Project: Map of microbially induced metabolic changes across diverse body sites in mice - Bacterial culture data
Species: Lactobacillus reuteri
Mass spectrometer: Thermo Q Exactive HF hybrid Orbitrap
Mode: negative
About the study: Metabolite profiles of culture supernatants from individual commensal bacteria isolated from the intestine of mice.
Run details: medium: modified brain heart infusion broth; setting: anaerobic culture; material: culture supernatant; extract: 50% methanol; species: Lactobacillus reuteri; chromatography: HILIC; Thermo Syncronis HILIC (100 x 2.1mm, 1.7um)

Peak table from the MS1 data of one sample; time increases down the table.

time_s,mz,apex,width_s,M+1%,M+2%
455,392.181,3.7e4,4,20,-
455,210.124,2.2e4,5,-,-
455,298.176,1.2e4,5,-,-
455,316.738,5.1e4,9,-,-
455,318.736,2.3e4,18,-,-
455,396.031,1.9e4,4,-,-
456,180.878,7.7e4,11,-,-
456,249.807,5.3e4,17,-,-
456,123.911,1.4e4,12,-,-
456,524.253,1.2e4,3,-,-
456,561.276,1.2e4,3,-,-
457,384.934,6.9e4,11,7,-
457,112.963,6.1e4,5,-,-
457,113.007,5.5e4,5,-,-
457,193.072,4.0e4,4,9,-
457,452.921,3.6e4,12,-,-
457,520.908,2.1e4,11,-,-
457,468.894,1.9e4,11,-,-
457,180.875,1.4e4,11,-,-
457,588.895,1.2e4,10,-,-
457,409.244,1.2e4,8,27,-
457,572.273,1.1e4,3,-,-
457,470.223,1.1e4,11,-,-
458,113.008,5.8e4,5,-,-
458,210.087,4.0e4,5,10,-
458,344.181,3.6e4,5,-,-
458,429.233,1.9e4,5,19,-
458,536.882,1.1e4,12,-,-
458,265.118,3.0e4,5,-,-
459,272.160,6.9e4,5,11,-
459,628.261,2.5e4,6,27,-
460,523.250,8.9e4,7,24,-
460,516.247,7.5e4,5,15,-
460,113.007,6.4e4,12,-,-
460,112.963,6.2e4,3,-,-
460,586.285,1.7e4,5,36,-
460,249.963,1.6e4,12,-,-
460,584.235,1.2e4,5,26,-
461,257.077,6.3e4,5,9,-
461,84.990,4.6e4,17,-,-
461,114.055,2.7e4,5,-,-
461,400.907,2.3e4,12,93,-
461,184.072,2.1e4,8,-,-
461,182.043,1.9e4,5,-,-
461,181.976,1.3e4,15,-,-
461,350.170,1.2e4,4,-,-
461,553.228,8.1e4,15,30,5
461,323.082,2.9e4,4,-,-
461,629.328,1.4e4,5,36,-
461,621.215,1.3e4,11,42,-
462,112.963,5.5e4,16,-,-
462,226.130,4.5e4,4,8,-
462,357.213,3.5e4,5,15,-
462,113.008,3.4e4,9,-,-
462,302.171,2.8e4,6,15,-
463,274.118,1.8e4,4,-,-
464,371.228,1.4e4,8,20,-
464,215.066,7.9e4,5,7,-
464,156.077,6.9e4,4,-,-
464,284.160,6.6e4,5,13,-
464,657.323,3.5e4,17,33,-
464,415.197,2.1e4,5,21,-
464,447.223,2.0e4,8,22,-
464,359.132,1.6e4,5,-,-
464,283.053,1.2e4,5,-,-
465,289.079,5.5e4,5,11,-
465,470.187,4.1e4,5,19,-
465,328.186,2.6e4,5,-,-
465,193.072,2.2e4,5,-,-
466,244.129,7.1e4,5,10,-
466,243.061,5.1e4,5,8,-
466,588.196,3.2e4,3,31,-
466,237.098,1.8e4,5,-,-
467,277.118,8.7e4,4,16,-
467,363.187,3.8e4,4,13,-
467,228.098,3.6e4,5,-,-
467,358.172,2.5e4,4,-,-
467,243.145,2.1e4,4,-,-
467,401.067,2.0e4,4,-,-
467,332.138,1.6e4,5,-,-
467,232.137,1.5e4,8,-,-
467,523.213,1.3e4,6,27,-
467,345.105,1.1e4,4,-,-
467,358.197,7.7e4,5,19,-
467,363.177,7.1e4,5,18,-
467,474.208,3.8e4,3,20,-
467,309.132,3.6e4,5,13,30
467,409.182,3.1e4,4,-,-
467,408.176,1.6e4,5,-,-
467,380.181,1.2e4,5,-,-
468,187.941,1.1e5,3,-,-
468,299.918,9.3e4,3,-,-
468,258.145,7.9e4,5,11,-
468,326.902,6.3e4,3,-,-
468,251.102,5.1e4,5,11,-
468,188.932,4.4e4,3,-,-
468,232.931,4.4e4,3,-,-
468,272.160,3.2e4,5,-,-
468,394.889,3.0e4,3,-,-
468,144.943,2.6e4,3,-,-
468,189.931,2.5e4,3,-,-
468,238.931,2.0e4,3,-,-
468,362.874,1.5e4,3,-,-
468,191.928,1.5e4,3,-,-
468,145.941,1.4e4,3,-,-
468,320.074,1.3e4,3,-,-
469,615.312,2.4e4,6,31,-
469,511.215,2.3e4,5,26,-
470,285.105,9.0e4,4,9,-
470,401.128,4.5e4,10,-,-
470,121.913,4.2e4,28,-,-
470,357.213,3.0e4,4,-,-
470,304.129,1.8e4,4,-,-
470,173.092,1.8e4,5,-,-
470,278.113,1.4e4,4,-,-
470,495.187,9.7e4,5,18,5
470,255.095,9.4e4,4,10,-
470,219.080,8.8e4,3,-,-
470,383.228,2.3e4,13,23,-
470,366.163,2.3e4,4,-,-
470,384.173,2.3e4,4,-,-
470,215.103,2.1e4,6,-,-
470,299.121,2.0e4,5,-,-
470,358.124,1.6e4,5,-,-
470,563.174,1.5e4,5,-,-
470,287.067,1.2e4,3,-,-
471,112.963,3.1e4,11,-,-
471,314.134,1.9e4,6,-,-
473,331.106,1.1e5,8,-,-
473,429.233,1.4e4,8,-,-
473,540.229,1.1e4,5,-,-
473,279.097,4.6e4,4,12,-
473,415.218,1.8e4,7,-,-
473,373.207,1.5e4,12,22,-
474,226.801,4.5e4,21,-,-
474,336.155,1.7e4,6,-,-
474,315.166,1.3e4,4,-,-
474,316.132,1.3e4,5,-,-
474,531.258,1.3e4,3,-,-
474,349.098,1.1e4,3,-,-
475,281.111,4.7e4,3,-,-
475,249.090,4.4e4,4,11,-
475,123.911,1.7e4,8,-,-
476,643.311,6.0e4,5,30,-
476,152.995,3.5e4,5,-,-
476,292.129,2.5e4,5,-,-
476,356.181,2.4e4,5,16,-
476,316.113,2.4e4,4,-,-
476,486.255,1.5e4,4,-,-
477,331.107,1.1e5,21,-,-
477,512.270,8.5e4,5,26,-
477,324.080,3.1e4,5,14,-
477,226.799,2.4e4,20,-,-
477,408.176,1.8e4,4,-,-
477,228.798,1.8e4,20,-,-
477,421.207,1.5e4,3,-,-
477,273.087,1.4e4,5,-,-
477,327.129,1.2e4,4,-,-
477,134.865,9.2e4,14,-,-
477,293.113,9.2e4,5,15,-
477,468.281,4.1e4,8,24,-
477,343.197,2.5e4,4,-,-
477,98.906,2.3e4,15,-,-
477,136.861,1.8e4,14,-,-
477,644.339,1.8e4,5,36,-
477,346.143,1.8e4,5,-,-
478,270.145,7.1e4,4,12,-
478,251.103,6.7e4,5,14,-
478,136.862,5.7e4,14,-,-
478,260.103,4.2e4,3,-,-
478,357.213,3.4e4,3,-,-
478,326.132,1.6e4,4,-,-
478,576.232,1.4e4,4,-,-
478,370.158,1.3e4,4,-,-
479,242.077,6.6e4,5,13,-
479,687.417,6.3e4,8,39,8
479,400.218,5.4e4,3,14,-
479,206.102,4.5e4,6,6,-
479,320.127,1.6e4,4,-,-
479,146.082,1.3e4,6,-,-
480,626.313,7.1e4,3,-,-
480,314.171,5.1e4,4,16,-
480,116.071,4.6e4,23,-,-
480,544.242,3.8e4,3,24,15
480,378.177,3.6e4,3,-,-
480,212.114,2.0e4,3,-,-
480,313.114,1.6e4,3,-,-
480,313.100,1.5e4,3,-,-
480,129.103,1.4e4,4,-,-
480,309.067,1.2e4,3,-,-
480,314.132,2.4e4,3,-,-
480,322.139,1.8e4,8,-,-
480,400.168,1.6e4,4,-,-
481,672.234,1.6e4,4,-,-
481,515.207,1.3e4,3,-,-
482,230.063,5.7e4,5,-,-
482,230.113,3.9e4,3,-,-
482,229.079,3.5e4,3,-,-
482,284.160,2.8e4,4,-,-
482,254.025,2.5e4,5,-,-
